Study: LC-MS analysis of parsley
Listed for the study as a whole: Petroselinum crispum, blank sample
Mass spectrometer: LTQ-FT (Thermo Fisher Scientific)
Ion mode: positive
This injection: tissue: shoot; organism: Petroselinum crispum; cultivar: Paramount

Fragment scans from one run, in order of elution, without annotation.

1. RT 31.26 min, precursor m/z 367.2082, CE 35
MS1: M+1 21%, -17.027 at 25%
159.1295  14
205.0604  100
349.1120  6

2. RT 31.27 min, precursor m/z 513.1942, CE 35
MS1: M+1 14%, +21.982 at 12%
159.1921  6
205.0322  4
219.1119  3
261.1059  6
263.0572  4
266.1079  3
287.3488  28
328.8400  4
331.0948  6
333.0059  24
335.2670  7
339.0271  8
349.3999  7
351.1605  80
358.1499  3
361.1352  6
364.9202  11
380.2476  7
384.1490  4
391.2350  5
397.0170  5
419.2835  12
423.6790  10
424.2835  8
431.1118  5
436.8828  4
447.6994  4
449.2026  9
465.2062  5
469.0922  20
476.6602  18
477.3281  23
481.1016  18
483.2900  5
495.2344  100
496.3148  4

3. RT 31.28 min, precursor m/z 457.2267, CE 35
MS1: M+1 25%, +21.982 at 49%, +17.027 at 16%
137.1207  4
146.9760  6
155.0508  4
173.0064  7
190.8440  3
240.9788  5
249.0707  6
250.2215  4
259.0874  11
275.1716  3
277.2561  6
279.2035  8
293.1878  8
294.2252  6
295.0594  22
298.8358  6
305.0909  9
321.1367  6
323.0201  6
325.2076  16
367.1514  4
369.0602  4
383.0061  4
385.0814  5
391.4191  6
399.1100  9
411.2186  7
413.2551  8
421.1274  9
439.1761  100

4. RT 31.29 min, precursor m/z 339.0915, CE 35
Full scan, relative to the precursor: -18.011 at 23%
159.1207  5
162.9283  15
174.8547  4
177.0232  7
204.9852  4
217.1962  8
223.1237  4
229.0371  3
241.1311  3
249.0668  4
251.1578  3
263.2066  9
274.1822  6
275.1377  10
277.0943  5
279.1327  4
283.0797  9
285.0197  5
292.1848  7
293.3013  15
297.1053  8
303.1918  13
307.2202  5
309.2504  4
311.1946  4
321.1550  100

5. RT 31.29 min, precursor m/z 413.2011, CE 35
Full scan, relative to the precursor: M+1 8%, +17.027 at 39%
145.9593  4
147.1622  10
158.8605  11
169.1400  19
187.0507  6
203.0143  10
215.1795  82
224.8206  7
231.0632  20
232.9459  11
237.1521  8
241.1506  14
242.9582  5
251.2194  55
259.2500  4
281.2675  7
297.0326  13
298.1330  14
301.2330  17
303.2410  4
313.2905  60
320.9272  7
322.8223  7
340.3864  7
348.3239  22
349.2181  11
353.1482  10
363.2665  5
365.0506  8
367.0623  31
369.2546  13
375.8186  8
377.1782  8
384.6602  16
395.2162  100
396.1545  5

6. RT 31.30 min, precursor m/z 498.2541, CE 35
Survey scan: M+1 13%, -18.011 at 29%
165.0432  5
301.1807  3
316.7936  4
318.1669  13
320.2824  16
323.2160  31
335.3439  15
336.3205  23
366.1663  8
377.2648  6
389.1426  5
429.3084  6
454.0590  6
456.9603  6
462.3306  3
463.0108  6
481.1196  100

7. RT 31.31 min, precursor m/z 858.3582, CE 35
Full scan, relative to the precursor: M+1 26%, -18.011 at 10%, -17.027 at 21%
312.0508  66
378.2770  100
381.3642  20
389.0290  56
393.0357  34
408.2226  26
443.3043  42
534.8956  84
650.6874  92
696.1262  69
699.4841  23
726.2734  86
782.0195  50
803.9380  51
815.3412  98
817.6348  78
821.6163  64
824.1666  23
839.9081  48
840.5666  53

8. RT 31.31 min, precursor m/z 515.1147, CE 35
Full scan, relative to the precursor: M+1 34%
339.1026  100
497.1766  10

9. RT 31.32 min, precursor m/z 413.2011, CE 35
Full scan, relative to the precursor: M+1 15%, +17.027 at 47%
158.9819  4
169.1095  7
170.0922  6
184.0764  5
215.0962  66
221.2033  3
228.9730  6
230.9009  9
233.1436  15
234.8854  4
237.0148  3
251.1777  55
264.8297  3
273.3024  5
283.1309  6
287.2274  7
297.8604  7
301.2921  6
313.1243  22
325.2477  7
328.9193  4
335.2488  4
337.2087  5
340.0012  3
341.1919  4
348.0400  29
348.7283  7
351.1847  8
353.2352  3
355.3441  6
359.3050  11
367.0108  23
374.7977  4
383.2697  7
395.2703  100
397.2014  4

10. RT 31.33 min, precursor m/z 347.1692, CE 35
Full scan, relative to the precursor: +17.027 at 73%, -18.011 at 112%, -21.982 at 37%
124.8989  4
139.0433  35
149.0309  13
157.0025  7
167.0902  29
173.0581  5
175.1370  4
184.1706  6
185.1046  69
186.0333  4
191.0491  6
203.0575  16
209.1202  6
215.0114  3
225.1425  14
235.2620  3
243.0438  4
265.2353  5
268.7246  6
271.1718  6
283.2505  7
285.2766  8
287.1567  12
289.1477  6
296.3442  3
301.1033  12
302.2166  7
303.2380  34
305.2951  4
311.1142  22
315.1447  9
329.0905  100
330.0578  4
335.3993  7
338.0940  6
341.3543  4

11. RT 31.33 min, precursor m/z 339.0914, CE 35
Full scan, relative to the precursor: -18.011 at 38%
162.9158  9
177.1769  7
191.0833  6
205.0622  6
215.1837  3
249.2427  5
251.1353  8
252.9069  3
261.2693  5
263.0773  4
274.9372  6
279.0976  7
283.0440  5
285.2543  7
293.2676  26
296.9881  16
303.2227  18
307.2316  22
308.7870  4
311.2330  11
317.9812  6
320.6724  25
321.3004  100
329.7064  8

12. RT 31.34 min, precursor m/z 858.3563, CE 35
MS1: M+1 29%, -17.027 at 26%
355.2344  24
379.2066  68
389.1885  47
456.3013  32
457.7984  42
507.9859  28
544.8408  100
684.2058  32
719.5745  46
814.2349  45

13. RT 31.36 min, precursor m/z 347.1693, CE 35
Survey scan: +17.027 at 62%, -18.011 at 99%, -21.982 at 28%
121.0304  3
124.9902  3
126.9368  5
139.1041  35
144.9661  4
157.1014  12
167.1452  47
171.1613  3
183.0366  4
184.9554  72
199.2272  3
202.9891  3
207.0056  7
209.1011  5
212.9180  4
215.2233  7
225.0553  9
233.0751  4
243.0293  7
256.9909  11
271.0683  12
275.0474  6
281.7101  12
285.1124  8
287.2534  16
301.0243  23
303.1661  50
311.2099  19
314.8392  11
319.0424  4
324.1762  6
327.8562  4
329.1414  100
338.3782  13

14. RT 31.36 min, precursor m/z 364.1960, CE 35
166.9797  100
202.1303  9
319.0831  3
342.2406  3
346.3255  10
347.2502  4

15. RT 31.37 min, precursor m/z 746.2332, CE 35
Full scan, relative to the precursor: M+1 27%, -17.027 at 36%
223.0969  5
258.9270  6
261.0711  90
275.2204  6
302.9340  6
305.0034  6
311.1318  11
322.1206  10
349.2836  16
350.2813  5
361.1728  5
371.0516  8
389.0229  4
391.2237  6
396.8557  12
406.4554  6
414.3063  14
417.1785  6
434.9631  7
454.6985  4
457.1656  5
481.1635  71
482.3044  26
498.8677  6
505.1600  13
506.2386  6
523.2856  14
524.1028  14
577.3497  6
613.1757  89
614.3212  100
638.4164  8
655.2330  34
656.4338  4
710.2812  8
728.2173  14

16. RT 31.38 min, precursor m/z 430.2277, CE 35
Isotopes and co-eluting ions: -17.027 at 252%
160.0279  3
162.9438  8
223.2043  11
229.1957  5
250.0951  4
255.0049  10
268.2338  4
279.7363  4
320.8330  66
324.7126  4
338.8021  100
341.9273  5
349.1674  4
371.3613  8
386.2575  4
393.4129  13
394.2774  3
412.3991  42
413.3723  4
420.6676  15
421.3193  5

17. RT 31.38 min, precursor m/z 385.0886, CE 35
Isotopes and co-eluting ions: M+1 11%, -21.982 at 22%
147.1335  5
172.9474  6
177.0616  9
187.1250  10
195.1479  4
203.1186  17
205.0537  8
209.0571  7
216.9383  9
221.1840  22
223.1180  43
239.1743  7
247.1129  4
248.9868  4
254.2320  5
263.1253  9
275.1655  20
287.1326  8
289.6839  6
295.2381  12
297.0956  6
301.2847  4
307.1311  9
312.2092  7
313.1857  7
321.0859  9
321.9679  14
323.1720  8
337.2984  6
338.3651  22
339.2966  19
348.2202  13
349.2775  33
366.4133  46
367.1961  100
376.4465  6

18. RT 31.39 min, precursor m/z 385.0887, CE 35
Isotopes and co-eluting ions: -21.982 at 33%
143.0922  4
177.0404  9
204.7889  6
217.1257  10
219.0327  9
223.0421  100
236.2436  5
238.9548  4
240.0028  7
251.2833  6
258.9644  9
263.0356  16
283.1367  7
289.1515  4
291.0509  7
295.1918  15
299.1766  5
303.7697  10
307.1028  4
308.7495  4
310.7747  7
319.0428  5
321.1072  4
323.1093  7
325.3023  10
327.0342  5
338.9732  9
341.1694  7
342.8371  4
348.1687  6
349.2814  44
350.3369  4
355.3275  11
357.0328  5
367.2584  56
375.7320  13

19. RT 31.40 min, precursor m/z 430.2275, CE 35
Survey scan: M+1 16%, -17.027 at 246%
223.0475  13
248.2068  8
290.1310  5
303.0138  4
320.8806  43
338.2556  18
338.9109  100
341.8472  3
364.2842  3
371.2515  13
383.9873  8
393.4705  6
411.1405  7
412.2351  34
420.9986  8

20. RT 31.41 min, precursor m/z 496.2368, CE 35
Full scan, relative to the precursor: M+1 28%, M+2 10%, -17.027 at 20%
162.9659  26
166.8941  11
187.1355  9
188.0777  9
204.9139  6
229.2119  13
230.1960  6
231.0413  9
247.0050  18
249.0379  10
265.0580  14
266.9569  19
281.0098  10
283.1186  6
295.0638  6
298.1707  7
301.7822  27
302.7754  44
316.2690  12
320.2968  15
321.0120  57
321.9380  62
322.8317  97
327.8461  8
335.3249  100
339.0356  35
339.8856  64
340.8925  70
358.1152  14
364.2084  8
406.3234  10
420.1669  7
460.0936  14
461.4185  7
478.2228  43
478.9434  25

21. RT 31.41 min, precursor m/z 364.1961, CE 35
167.0416  100
202.1711  4
282.0268  3
346.1148  25

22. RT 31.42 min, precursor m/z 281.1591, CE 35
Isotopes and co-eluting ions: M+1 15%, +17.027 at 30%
146.9680  3
172.9690  3
177.0024  4
191.1564  4
205.0482  14
206.9727  5
221.2007  6
223.0392  5
235.0609  9
245.1452  12
252.9635  4
263.2513  100
272.1929  9

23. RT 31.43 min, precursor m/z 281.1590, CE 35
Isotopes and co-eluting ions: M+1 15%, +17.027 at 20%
146.8527  3
174.9657  4
199.0198  3
205.0690  15
223.2348  7
234.9828  6
245.2260  5
253.0522  6
263.1372  100
265.1384  7

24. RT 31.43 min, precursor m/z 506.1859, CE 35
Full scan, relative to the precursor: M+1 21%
146.9095  49
147.9818  32
164.9662  61
166.0063  49
205.2332  9
271.1776  7
273.1764  4
289.3038  7
291.1042  4
307.1595  4
309.1047  50
310.0049  35
323.0239  12
324.9930  16
325.9794  25
326.9260  71
327.8151  32
330.9618  8
341.0034  21
344.0438  9
345.0755  47
355.0640  5
359.3043  6
366.9113  6
371.0567  6
373.3107  5
375.2680  6
377.0562  20
394.9167  5
417.1407  6
452.9507  6
461.2062  12
463.2551  5
471.2461  20
472.1400  4
489.0914  100

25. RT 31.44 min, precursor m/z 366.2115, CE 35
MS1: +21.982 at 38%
124.0419  3
132.9087  7
151.0460  9
159.0670  4
167.1290  6
168.9831  18
203.1006  3
204.1524  16
243.8517  4
276.2507  7
277.1600  3
278.1342  3
281.1236  4
302.0584  3
306.2945  3
320.3342  12
324.4047  4
325.2248  3
330.2365  20
331.1675  4
342.1001  5
348.2718  100
357.3228  6

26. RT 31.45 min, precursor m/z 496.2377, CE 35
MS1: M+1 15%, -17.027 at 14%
140.8166  4
158.9120  4
162.8069  12
166.9835  6
186.8477  7
188.0945  4
207.1543  5
229.2117  13
247.1829  11
248.9048  4
261.0111  4
263.1746  10
264.9330  10
267.1385  4
281.2116  7
302.0592  10
303.0117  13
303.8894  7
315.9336  5
320.9278  32
321.8892  35
322.7823  58
334.0659  7
335.2659  100
339.0869  26
339.9225  18
340.9529  34
358.0561  4
366.0951  13
401.8039  4
460.2901  3
471.1077  7
478.0188  23
478.9104  11

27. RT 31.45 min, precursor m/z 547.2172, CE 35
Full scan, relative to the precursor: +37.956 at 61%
239.1733  9
385.2079  100
529.1265  3

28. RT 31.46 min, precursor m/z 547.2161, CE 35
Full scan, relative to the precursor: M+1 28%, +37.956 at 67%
239.1465  10
371.3340  3
384.6674  12
385.2884  100

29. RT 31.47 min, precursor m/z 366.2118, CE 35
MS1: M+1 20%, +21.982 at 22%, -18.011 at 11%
133.0917  6
150.9831  4
159.1242  7
169.1454  5
204.0967  11
294.3112  5
320.2325  7
321.0626  8
325.1931  5
330.1452  7
331.0840  3
339.2959  6
343.2934  4
348.1514  100
357.2666  5

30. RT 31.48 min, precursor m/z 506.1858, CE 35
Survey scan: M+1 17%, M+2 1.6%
144.9485  4
147.0047  49
147.9424  35
164.9910  100
165.9465  47
182.9069  11
273.2459  4
277.0240  5
291.1007  7
305.0305  7
308.9868  54
309.9889  83
310.8597  7
323.0777  9
325.0260  21
326.0965  24
327.0341  98
327.8146  49
331.1674  10
344.0006  5
345.1075  33
351.2882  6
355.1428  6
359.1393  6
361.0116  5
375.0958  14
377.2145  20
385.1081  6
389.3702  10
391.1097  4
435.2536  4
454.7460  4
459.4102  8
471.2320  16
489.2634  56
498.4590  6

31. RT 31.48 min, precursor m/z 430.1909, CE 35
162.9585  7
236.8632  4
302.9305  4
320.2087  17
320.9458  77
338.8279  100
384.1508  4
411.3652  6
412.3095  12

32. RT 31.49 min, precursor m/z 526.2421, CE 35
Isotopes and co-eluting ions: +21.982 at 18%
149.0089  4
186.1448  8
202.9140  8
208.9539  9
214.1173  7
229.0139  7
257.0057  9
259.0466  4
277.3342  14
316.9808  12
326.9815  10
350.1697  10
357.9534  4
359.7377  6
363.0644  8
364.1345  51
365.0991  65
378.3013  11
394.1823  9
404.0881  6
419.8713  9
427.8791  7
449.1422  12
463.1354  19
465.2381  12
467.0125  4
473.0779  8
480.1225  23
482.1221  13
486.4965  12
489.8205  5
491.1635  12
496.1210  7
498.8193  8
507.9659  100
508.9417  22

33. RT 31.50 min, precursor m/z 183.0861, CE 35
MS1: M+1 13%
68.9790  4
110.9527  3
129.0211  11
141.9738  6
147.0067  56
164.8899  100

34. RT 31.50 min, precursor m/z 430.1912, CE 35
144.9540  7
162.9899  6
223.1073  4
236.9650  6
302.8743  5
319.7482  3
320.3603  26
321.0120  68
338.1975  27
338.8857  100
383.9612  4
394.2426  4
411.4010  5
412.4066  12
420.8925  4

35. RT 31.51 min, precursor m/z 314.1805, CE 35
135.0253  100
151.9891  4
268.3325  4
269.2434  17
271.2363  10
276.1189  3
283.1832  12
286.3365  7
300.0338  14

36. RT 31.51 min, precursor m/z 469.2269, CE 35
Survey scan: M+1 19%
163.0183  5
179.1664  4
242.9293  5
253.0255  7
289.1552  6
307.1080  25
311.3511  3
318.8325  14
321.1967  7
322.9999  10
328.6694  10
337.2396  11
339.1893  6
361.1872  10
364.9539  10
379.1736  7
386.9151  4
393.1965  8
406.9949  12
409.2962  6
410.8955  4
412.9613  3
415.3691  3
419.4563  4
423.4240  9
425.4325  4
430.9001  7
432.8947  17
438.9780  5
446.6807  5
450.4477  7
451.2063  100

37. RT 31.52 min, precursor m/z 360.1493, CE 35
134.9866  3
144.8405  3
163.0833  7
180.8926  100
185.9430  4
197.9657  15
219.9859  3
260.1224  22
269.2499  9
275.1010  18
279.1319  8
284.2122  4
300.7593  6
316.1427  10
316.8748  12
324.9796  14
330.0826  7
332.3428  3
337.2999  6
341.3253  66
342.2056  53
342.9615  52

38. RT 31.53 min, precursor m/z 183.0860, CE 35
68.9005  3
129.0364  10
141.9291  6
147.0141  55
164.9636  100

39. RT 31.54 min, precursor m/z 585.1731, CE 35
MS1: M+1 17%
439.2173  43
497.1954  38
507.3284  89
541.2111  100

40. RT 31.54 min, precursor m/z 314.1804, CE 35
135.0224  100
268.0308  5
269.2016  8
270.9312  8
283.1605  10
295.1881  8
296.0277  20
300.1691  6
304.9440  6
